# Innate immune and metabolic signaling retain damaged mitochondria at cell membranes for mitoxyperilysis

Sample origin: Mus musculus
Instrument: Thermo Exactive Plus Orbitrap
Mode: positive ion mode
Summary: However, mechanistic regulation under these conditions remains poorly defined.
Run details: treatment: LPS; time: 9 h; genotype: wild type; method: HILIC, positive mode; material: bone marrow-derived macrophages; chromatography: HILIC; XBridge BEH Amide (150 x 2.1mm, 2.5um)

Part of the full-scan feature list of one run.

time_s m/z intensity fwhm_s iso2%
1062 569.028 4.3e6 9 -
1065 302.073 6.9e6 11 -
1067 104.107 3.1e8 9 -
1067 280.091 1.8e8 11 1
1067 362.094 4.5e7 11 2
1067 537.194 1.6e7 9 -
1067 526.101 1.1e7 11 -
1067 444.097 1.0e7 11 -
1067 258.109 6.6e6 9 -
1067 608.103 5.8e6 11 -
1067 198.974 3.7e6 11 -
1067 690.105 3.6e6 9 -
1069 191.040 8.0e7 13 1
1069 355.045 4.1e7 13 1
1069 601.055 2.6e7 13 4
1069 519.052 2.5e7 11 2
1069 169.058 2.2e7 11 -
1069 437.049 2.0e7 11 -
1069 273.043 1.4e7 11 -
1069 683.056 1.2e7 11 6
1069 448.142 1.2e7 11 -
1069 765.058 9.8e6 11 7
1069 847.061 5.6e6 11 -
1069 213.022 5.4e6 11 -
1069 147.076 4.9e6 11 -
1069 151.048 4.8e6 11 -
1069 130.050 3.6e6 13 -
1073 199.990 1.5e7 9 -
1073 178.009 1.2e7 9 -
1073 281.993 1.1e7 9 -
1073 445.999 6.0e6 9 -
1073 528.002 5.9e6 9 -
1073 363.996 5.5e6 9 -
1073 610.004 4.3e6 9 -
1076 164.930 3.4e7 22 -
1076 246.933 1.0e7 20 -
1076 350.917 1.0e7 27 -
1076 268.915 9.9e6 22 -
1076 142.948 8.8e6 18 -
1076 328.935 7.0e6 20 -
